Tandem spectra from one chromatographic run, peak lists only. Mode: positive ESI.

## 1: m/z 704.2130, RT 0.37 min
mass/charge	Int.
145.050	0.056
163.060	0.129
325.113	0.056
353.092	0.045
362.097	0.267
365.105	1.000
366.109	0.067

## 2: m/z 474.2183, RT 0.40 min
mass/charge	Int.
85.033	0.036
86.097	0.301
125.982	0.045
127.032	0.033
130.048	0.036
132.067	0.078
132.101	1.000
133.062	0.046
133.106	0.063
134.042	0.040
145.052	0.113
163.062	0.110
174.997	0.034
182.994	0.033
285.082	0.031

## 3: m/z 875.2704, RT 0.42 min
mass/charge	Int.
353.092	0.050
362.097	1.000
363.098	0.086
364.096	0.030
533.153	0.115
533.655	0.054

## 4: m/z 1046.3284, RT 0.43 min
mass/charge	Int.
163.060	0.091
325.112	0.062
343.123	0.054
362.097	1.000
363.101	0.080
364.095	0.035
365.105	0.163
533.154	0.404
533.655	0.177
534.153	0.072

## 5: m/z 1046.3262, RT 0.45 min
mass/charge	Int.
163.061	0.053
325.113	0.067
343.125	0.032
362.096	1.000
363.098	0.088
365.106	0.142
533.154	0.427
533.656	0.211
534.156	0.060

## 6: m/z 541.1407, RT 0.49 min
mass/charge	Int.
97.027	0.104
163.064	0.113
186.972	0.100
198.967	0.165
216.978	0.274
234.993	0.124
258.985	0.101
261.024	0.087
274.996	0.093
276.999	1.000
279.043	0.096
289.004	0.240
295.010	0.448
296.006	0.123
301.006	0.129
337.024	0.375
338.029	0.135
339.022	0.103
352.075	0.135
353.094	0.082
361.077	0.091
370.079	0.135
379.040	0.178
397.042	0.563
398.041	0.107
415.054	0.178
456.052	0.081
457.059	0.140

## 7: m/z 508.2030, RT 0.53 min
mass/charge	Int.
91.057	0.036
103.054	0.049
107.052	0.098
115.041	0.034
120.082	1.000
121.081	0.056
131.049	0.101
145.052	0.059
149.059	0.096
166.086	0.788
166.128	0.065
167.070	0.041
168.068	0.036
204.088	0.035
215.972	0.034
365.106	0.140
493.169	0.038

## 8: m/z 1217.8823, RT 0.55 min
mass/charge	Int.
163.058	0.074
325.116	0.085
343.124	0.087
360.148	0.076
362.098	1.000
363.099	0.119
365.105	0.183
366.105	0.067
366.141	0.055
533.155	0.770
533.655	0.270
534.159	0.176
534.661	0.051
704.211	0.130
705.210	0.047
709.204	0.031
876.293	0.043

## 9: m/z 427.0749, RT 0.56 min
mass/charge	Int.
117.019	0.074
152.992	0.054
158.997	0.050
159.029	0.050
161.015	0.135
170.996	0.221
172.002	0.111
177.010	0.069
178.020	0.087
179.028	0.084
182.996	0.074
185.012	0.071
189.004	0.110
190.012	0.072
191.041	0.076
199.975	0.056
201.009	0.113
203.023	0.105
207.013	0.067
213.007	0.081
237.029	0.282
261.028	0.330
262.029	0.106
263.031	0.051
279.038	1.000
280.050	0.076
297.053	0.079
307.033	0.060

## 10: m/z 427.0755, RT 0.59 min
mass/charge	Int.
102.053	0.063
124.994	0.075
140.988	0.096
158.019	0.063
158.996	0.075
169.018	0.060
173.086	0.070
179.018	0.077
182.996	0.076
185.006	0.083
189.005	0.070
189.019	0.075
192.054	0.078
201.006	0.146
203.026	0.155
213.006	0.125
219.020	0.105
219.069	0.060
237.042	0.139
261.027	0.767
262.034	0.093
279.038	1.000
279.117	0.059
280.037	0.116
281.085	0.069
297.041	0.080
323.051	0.065
362.102	0.069

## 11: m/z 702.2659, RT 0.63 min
mass/charge	Int.
127.039	0.042
145.049	0.085
163.061	0.365
164.063	0.038
263.060	0.064
272.066	0.125
281.074	0.052
325.115	0.141
343.122	0.035
353.092	0.134
362.097	1.000
363.102	0.042
365.104	0.109

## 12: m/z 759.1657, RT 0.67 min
mass/charge	Int.
168.064	0.048
261.029	0.049
279.036	0.229
321.048	0.390
322.051	0.072
323.053	0.048
357.108	0.048
362.100	0.074
365.101	0.099
366.997	0.064
372.031	0.056
400.058	0.052
417.048	0.183
419.046	0.109
435.057	0.380
436.064	0.097
437.059	0.102
441.105	0.054
483.100	1.000
484.103	0.072
487.093	0.069
496.060	0.050
543.130	0.067
549.071	0.055
603.139	0.207
623.389	0.062
707.092	0.046
756.055	0.058

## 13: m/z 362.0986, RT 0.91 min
mass/charge	Int.
85.029	1.000
97.029	0.615
105.033	0.324
109.029	0.291
116.983	0.328
128.040	0.419
145.050	0.509
155.002	0.374
157.070	0.317
161.026	0.434
163.081	0.438
182.035	0.672
184.047	0.611
185.042	0.291
191.040	0.800
204.940	0.317
214.994	0.317
221.987	0.328
230.996	0.313
250.117	0.306
261.028	0.517
263.061	0.351
266.104	0.332
269.052	0.423
269.925	0.298
279.038	0.585
336.050	0.321
347.093	0.385

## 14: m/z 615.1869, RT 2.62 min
mass/charge	Int.
301.075	0.108
337.103	1.000
338.107	0.163
371.065	0.040
431.951	0.033
516.448	0.038

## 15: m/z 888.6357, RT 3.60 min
mass/charge	Int.
129.104	0.069
130.106	0.076
143.087	0.072
175.033	0.094
183.152	0.245
188.109	0.075
197.122	0.135
211.145	0.435
212.146	0.089
215.138	0.081
217.081	0.062
219.112	0.243
240.133	0.101
258.138	0.076
286.177	1.000
287.182	0.179
288.186	0.127
351.694	0.088
379.203	0.082
660.922	0.077
671.733	0.096
676.322	0.063
691.722	0.063
766.851	0.064
774.347	0.063
798.862	0.065
873.396	0.066
886.646	0.078

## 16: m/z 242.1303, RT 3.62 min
mass/charge	Int.
84.965	0.051
91.056	0.035
102.990	0.048
115.054	0.161
116.062	0.265
117.066	0.069
121.006	0.035
122.085	0.036
132.996	0.037
133.066	0.037
133.090	0.105
151.030	0.325
152.035	0.039
153.026	0.076
160.992	0.047
168.057	1.000
168.091	0.068
169.063	0.096
170.055	0.409
171.010	0.037
192.902	0.034
197.009	0.046
198.989	0.032
222.869	0.038

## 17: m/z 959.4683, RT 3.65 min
mass/charge	Int.
153.066	0.055
183.149	0.451
189.122	0.208
211.146	0.476
286.176	1.000
287.178	0.120
288.132	0.061
303.178	0.056
322.658	0.054
340.175	0.069
360.152	0.058
450.342	0.072
496.215	0.055
534.641	0.060
568.784	0.061
575.999	0.056
597.452	0.081
601.603	0.057
619.859	0.058
716.978	0.059
743.366	0.058
815.317	0.062
830.155	0.061
850.451	0.065
858.398	0.063
858.649	0.055
858.903	0.075
956.099	0.063

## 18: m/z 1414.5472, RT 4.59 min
mass/charge	Int.
183.150	0.583
184.154	0.130
185.162	0.403
211.144	0.422
213.158	0.612
226.120	0.280
310.210	1.000
311.214	0.179
354.182	0.286
395.304	0.279
423.298	0.386
448.224	0.129
453.247	0.309
529.299	0.131
552.313	0.396
572.830	0.171
762.445	0.146
862.468	0.209
974.610	0.144
1143.629	0.125
1308.726	0.148
1308.991	0.187
1361.261	0.303
1361.494	0.134
1361.769	0.208
1362.023	0.193
1363.288	0.231
1414.544	0.837

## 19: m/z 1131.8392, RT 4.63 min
mass/charge	Int.
183.150	1.000
197.129	0.360
205.117	0.266
211.145	0.325
213.161	0.519
226.121	0.501
280.166	0.301
282.186	0.260
298.178	0.338
310.214	0.659
311.217	0.188
315.206	0.195
325.186	0.348
354.177	0.418
365.204	0.219
423.297	0.250
426.237	0.214
448.231	0.298
453.243	0.353
552.313	0.461
553.317	0.200
572.835	0.262
573.332	0.233
729.406	0.283
784.945	0.318
785.439	0.283
862.477	0.350
863.470	0.254

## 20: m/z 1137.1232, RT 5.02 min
mass/charge	Int.
136.076	0.185
169.095	0.116
183.149	0.228
197.127	0.104
198.127	0.250
211.143	0.237
226.120	1.000
226.154	0.122
261.123	0.137
268.171	0.134
282.182	0.255
318.142	0.090
322.187	0.090
323.174	0.281
341.182	0.099
344.198	0.121
354.184	0.093
367.233	0.154
410.237	0.112
426.231	0.107
436.255	0.211
453.253	0.121
470.239	0.132
566.338	0.104
578.296	0.132
636.308	0.122
716.337	0.095
946.525	0.107

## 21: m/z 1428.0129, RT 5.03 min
mass/charge	Int.
115.086	0.157
129.103	0.220
183.151	0.449
198.126	0.210
226.118	0.868
227.126	0.213
323.171	0.350
327.165	0.221
396.221	0.203
408.259	0.437
436.257	1.000
437.258	0.188
440.254	0.186
453.248	0.177
470.242	0.185
511.284	0.286
598.300	0.375
624.366	0.454
626.384	0.175
640.385	0.203
697.374	0.210
862.464	0.179
1059.616	0.232
1190.407	0.170
1190.669	0.169
1407.758	0.189
1420.538	0.288
1424.325	0.220

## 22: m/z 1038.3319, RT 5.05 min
mass/charge	Int.
101.073	0.112
129.102	0.112
136.075	0.124
169.135	0.195
183.150	0.538
198.126	0.140
211.144	0.557
217.131	0.131
226.119	1.000
226.154	0.153
227.119	0.186
245.129	0.151
268.165	0.162
294.179	0.128
305.161	0.109
323.172	0.281
339.203	0.127
342.184	0.120
344.192	0.130
410.236	0.114
436.255	0.203
453.240	0.185
470.240	0.170
500.288	0.112
511.288	0.123
624.366	0.137
716.353	0.144
889.539	0.156

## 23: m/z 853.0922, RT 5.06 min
mass/charge	Int.
110.073	0.139
115.088	0.341
129.103	0.246
136.075	0.253
169.133	0.216
183.148	0.446
197.130	0.210
198.123	0.250
211.144	0.498
226.118	1.000
226.154	0.239
227.116	0.157
227.173	0.123
228.134	0.129
245.130	0.146
309.158	0.172
323.174	0.210
339.202	0.190
354.177	0.221
408.254	0.136
436.260	0.164
453.241	0.222
507.220	0.121
604.340	0.138
629.327	0.162
640.370	0.169
697.367	0.165
770.463	0.139

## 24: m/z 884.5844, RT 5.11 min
mass/charge	Int.
115.089	0.136
120.080	0.164
136.076	0.215
181.098	0.133
183.114	0.108
183.149	0.375
197.128	0.136
198.124	0.349
211.143	0.317
217.134	0.134
226.119	1.000
227.102	0.148
227.119	0.121
240.101	0.150
245.126	0.223
268.166	0.119
323.167	0.134
325.183	0.128
327.165	0.153
339.204	0.136
354.173	0.245
410.234	0.114
436.255	0.112
472.288	0.122
480.316	0.110
511.286	0.108
598.297	0.111
624.363	0.108

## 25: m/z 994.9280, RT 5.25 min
mass/charge	Int.
86.098	0.173
101.073	0.225
115.086	0.196
169.096	0.183
169.136	0.196
183.149	0.680
198.121	0.152
211.144	0.366
212.145	0.295
226.117	1.000
233.126	0.290
268.128	0.154
286.145	0.348
323.171	0.251
324.230	0.249
353.221	0.212
354.178	0.304
356.194	0.200
381.216	0.148
422.240	0.177
436.257	0.284
453.243	0.297
470.250	0.152
507.235	0.185
578.296	0.183
598.303	0.264
604.329	0.173
862.482	0.181

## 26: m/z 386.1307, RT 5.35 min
mass/charge	Int.
106.096	0.080
108.043	0.049
133.102	0.059
148.099	0.053
149.010	0.067
154.021	0.053
157.985	0.049
171.065	0.057
185.079	0.055
194.000	0.064
195.094	0.050
202.102	0.091
202.148	0.050
215.093	0.047
216.994	0.047
229.109	1.000
230.114	0.321
231.128	0.297
242.120	0.055
244.992	0.067
245.098	0.051
264.003	0.059
268.985	0.049
294.079	0.051
294.981	0.054
304.186	0.066
339.220	0.055
386.127	0.296

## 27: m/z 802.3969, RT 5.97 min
mass/charge	Int.
79.054	0.043
136.063	0.041
140.072	0.106
152.070	0.195
170.081	0.086
188.091	0.169
211.139	0.058
220.037	0.146
224.987	0.047
294.070	0.048
294.098	0.071
337.273	1.000
338.278	0.162
341.122	0.052
365.137	0.041
413.904	0.051
438.448	0.041
478.291	0.066
483.798	0.042
538.292	0.149
539.287	0.078
540.293	0.043
556.298	0.616
557.300	0.260
586.306	0.090
600.063	0.044
604.335	0.096
766.382	0.082

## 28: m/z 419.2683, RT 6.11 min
mass/charge	Int.
211.100	0.198
229.112	0.159
247.122	0.499
248.126	0.038
265.133	1.000
266.135	0.100
283.142	0.095

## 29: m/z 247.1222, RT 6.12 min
mass/charge	Int.
109.102	0.091
110.976	0.063
119.023	0.071
131.004	0.067
139.035	0.063
151.024	0.079
165.159	0.083
202.969	0.063
211.099	0.151
213.205	0.079
217.090	0.083
221.028	0.063
229.110	0.273
229.150	0.096
230.112	0.091
230.272	0.079
231.141	0.063
245.105	0.075
247.121	1.000

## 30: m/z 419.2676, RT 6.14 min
mass/charge	Int.
211.101	0.113
229.114	0.081
247.122	0.463
248.123	0.058
265.131	1.000
266.143	0.041
283.139	0.126
288.149	0.034
288.898	0.034
377.098	0.041

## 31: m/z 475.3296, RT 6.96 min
mass/charge	Int.
239.131	0.177
257.141	0.217
275.153	1.000
276.157	0.166
293.164	0.455
294.167	0.087
311.174	0.060

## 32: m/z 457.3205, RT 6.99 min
mass/charge	Int.
239.134	0.129
257.144	0.155
258.143	0.033
275.154	1.000
276.156	0.131
277.187	0.061
293.163	0.499
294.168	0.053
311.169	0.046

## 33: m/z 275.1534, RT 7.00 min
mass/charge	Int.
102.972	0.017
110.979	0.016
139.073	0.018
144.078	0.017
166.127	0.020
169.990	0.023
171.114	0.018
193.075	0.032
199.023	0.015
205.075	0.019
221.119	0.015
223.098	0.021
226.161	0.025
227.168	0.018
239.130	0.187
240.139	0.037
256.989	0.021
257.141	0.289
258.146	0.082
259.122	0.017
275.153	1.000

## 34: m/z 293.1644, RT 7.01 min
mass/charge	Int.
111.049	0.030
131.056	0.034
239.132	0.217
253.091	0.034
257.143	0.316
275.114	0.033
275.153	1.000
276.152	0.294
279.140	0.032
293.163	0.432

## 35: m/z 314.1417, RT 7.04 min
mass/charge	Int.
90.947	0.052
105.033	0.105
106.039	0.056
133.000	0.054
141.068	0.061
148.969	0.054
149.018	0.056
149.059	0.273
150.064	0.089
151.021	0.052
151.069	0.054
158.986	0.062
162.966	0.054
165.043	0.057
166.866	0.060
174.109	0.054
202.968	0.074
205.071	0.053
221.090	0.059
239.132	0.248
240.138	0.105
257.142	0.274
261.811	0.051
268.090	0.056
275.152	1.000
276.153	0.108
279.229	0.062
293.164	0.368

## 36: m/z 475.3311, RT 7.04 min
mass/charge	Int.
114.960	0.059
122.064	0.059
205.064	0.038
239.132	0.096
239.187	0.039
257.142	0.320
257.229	0.036
258.144	0.081
258.875	0.040
259.134	0.049
275.152	1.000
275.309	0.034
276.157	0.189
291.003	0.039
291.170	0.057
293.122	0.042
293.166	0.308
294.162	0.049
311.175	0.159
316.042	0.036
316.181	0.035
318.987	0.045
332.991	0.040
353.221	0.045
371.243	0.038
404.314	0.036
415.301	0.046
473.335	0.048

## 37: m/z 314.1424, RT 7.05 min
mass/charge	Int.
81.073	0.079
105.036	0.187
121.100	0.069
149.062	0.323
155.059	0.070
158.995	0.066
170.908	0.068
174.988	0.114
199.020	0.075
201.080	0.066
212.984	0.091
230.096	0.075
233.078	0.083
239.066	0.072
239.133	0.162
242.108	0.083
257.144	0.205
271.096	0.070
275.154	1.000
276.160	0.259
277.182	0.109
278.185	0.070
281.226	0.076
293.162	0.544
293.207	0.069
309.137	0.178
310.131	0.068
311.175	0.141

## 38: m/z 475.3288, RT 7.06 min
mass/charge	Int.
81.071	0.047
112.076	0.058
138.918	0.036
163.027	0.043
178.996	0.045
233.127	0.035
239.129	0.151
247.221	0.037
251.075	0.045
251.114	0.037
257.142	0.203
271.094	0.037
275.154	1.000
276.155	0.076
291.127	0.060
293.163	0.490
294.169	0.052
295.162	0.048
307.213	0.036
309.141	0.073
310.133	0.043
311.170	0.046
341.210	0.038
357.155	0.039
416.958	0.045
423.294	0.041
429.284	0.044
473.315	0.045

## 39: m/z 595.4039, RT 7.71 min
mass/charge	Int.
301.200	0.052
317.179	0.675
318.184	0.122
335.190	1.000
336.192	0.158

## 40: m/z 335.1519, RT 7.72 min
mass/charge	Int.
130.999	0.161
139.005	0.091
140.984	0.269
141.027	0.089
146.998	0.104
149.061	0.086
150.986	0.118
153.993	0.136
155.006	0.149
159.002	0.112
165.006	0.202
167.003	0.092
168.981	0.174
172.987	0.095
174.990	0.277
186.983	0.091
189.005	0.223
191.001	0.117
191.035	0.084
193.033	0.107
194.991	0.111
225.033	0.093
239.059	0.101
281.100	0.116
297.136	0.099
317.180	1.000
318.183	0.227
333.161	0.177

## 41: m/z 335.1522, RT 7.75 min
mass/charge	Int.
128.985	0.156
130.999	0.260
132.993	0.176
140.985	0.424
146.994	0.141
149.012	0.135
149.058	0.114
153.021	0.144
155.015	0.120
157.018	0.253
158.993	0.114
166.997	0.184
167.029	0.236
169.018	0.105
174.991	0.286
181.014	0.155
187.013	0.199
189.009	0.132
190.998	0.105
191.034	0.164
203.026	0.140
225.038	0.128
245.110	0.110
281.099	0.122
317.179	1.000
318.184	0.260
333.162	0.117
333.302	0.144

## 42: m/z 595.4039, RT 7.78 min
mass/charge	Int.
279.175	0.031
284.082	0.032
301.203	0.040
309.217	0.035
313.272	0.065
317.179	0.783
318.183	0.050
319.187	0.049
335.191	1.000
336.194	0.184
337.195	0.052
339.285	0.038
353.199	0.060
354.205	0.031
373.040	0.030

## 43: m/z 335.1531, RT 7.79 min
mass/charge	Int.
122.977	0.097
128.984	0.125
134.991	0.095
142.977	0.090
143.002	0.109
149.009	0.200
152.991	0.102
157.016	0.346
159.011	0.113
161.066	0.087
162.993	0.153
165.004	0.220
167.005	0.168
167.020	0.193
168.998	0.086
174.990	0.123
175.994	0.099
177.023	0.091
185.015	0.108
189.006	0.558
190.997	0.133
201.024	0.110
203.024	0.134
221.067	0.114
281.100	0.109
297.135	0.102
317.180	1.000
318.183	0.167

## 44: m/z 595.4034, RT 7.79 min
mass/charge	Int.
210.928	0.032
239.000	0.030
301.193	0.041
313.273	0.059
317.180	0.832
318.180	0.131
319.178	0.084
335.188	1.000
336.191	0.243
337.196	0.045
339.288	0.070
345.973	0.037
353.195	0.059
560.197	0.034

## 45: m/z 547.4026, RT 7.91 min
mass/charge	Int.
184.074	0.078
205.047	0.033
227.095	0.034
293.181	0.302
311.189	0.910
312.195	0.199
329.157	0.050
329.201	1.000
330.206	0.084
467.082	0.031
513.227	0.031

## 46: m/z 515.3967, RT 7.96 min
mass/charge	Int.
112.027	0.238
121.031	0.045
131.001	0.067
149.012	0.113
167.025	0.262
185.037	0.072
187.027	0.071
191.023	0.065
223.051	0.591
224.054	0.066
231.146	0.502
240.148	0.051
241.063	0.048
295.198	0.102
313.205	0.297
313.279	0.201
314.205	0.070
314.275	0.065
331.217	1.000
332.219	0.197
349.224	0.097
350.260	0.947
350.760	0.316
369.231	0.067
387.241	0.542
388.246	0.120
405.256	0.367
406.251	0.074

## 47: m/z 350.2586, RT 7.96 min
mass/charge	Int.
82.981	0.054
84.088	0.056
85.103	0.053
95.087	0.161
109.100	0.115
131.002	0.122
147.122	0.049
149.016	0.075
167.026	0.269
173.148	0.052
175.020	0.049
179.045	0.055
183.092	0.057
191.024	0.103
221.227	0.052
223.049	0.152
239.129	0.067
257.243	0.079
295.194	0.140
307.172	0.049
313.205	0.235
313.270	0.231
314.279	0.093
315.209	0.076
325.150	0.074
329.213	0.052
331.217	1.000
332.218	0.108

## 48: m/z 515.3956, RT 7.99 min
mass/charge	Int.
109.102	0.073
112.031	0.071
130.999	0.100
149.014	0.194
167.021	0.347
221.220	0.072
223.053	0.516
225.055	0.074
231.144	0.456
239.235	0.129
240.145	0.197
240.249	0.085
263.024	0.076
295.191	0.284
296.199	0.169
313.204	0.648
313.275	0.224
331.216	1.000
349.227	0.291
350.256	0.987
350.760	0.284
351.253	0.093
370.241	0.137
379.208	0.092
387.244	0.835
388.244	0.194
405.253	0.341
423.262	0.080

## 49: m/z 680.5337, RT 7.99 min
mass/charge	Int.
350.258	0.101
350.759	0.043
353.267	1.000
354.270	0.110

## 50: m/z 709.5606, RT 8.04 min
mass/charge	Int.
185.082	0.037
353.266	1.000
354.271	0.246
355.274	0.055
361.224	0.045
377.266	0.044
379.283	0.706
380.287	0.166

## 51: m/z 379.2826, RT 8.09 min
mass/charge	Int.
131.004	0.062
131.983	0.067
140.992	0.063
141.989	0.097
147.011	0.054
155.001	0.104
157.017	0.124
167.005	0.075
169.015	0.074
171.004	0.060
174.993	0.130
177.153	0.074
185.017	0.054
189.007	0.121
191.005	0.120
195.017	0.061
198.999	0.062
203.020	0.126
211.030	0.076
225.040	0.075
228.061	0.069
243.052	0.085
263.058	0.060
324.191	0.061
336.171	0.190
337.172	0.096
337.206	0.126
379.280	1.000

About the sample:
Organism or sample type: Homo sapiens
Mass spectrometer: maXis
Method: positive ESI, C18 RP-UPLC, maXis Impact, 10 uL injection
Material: breast milk
Clinical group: healthy
Extract: methanol-water (4:1)
Keywords: breast milk, GNPS, SEED CMI
MassIVE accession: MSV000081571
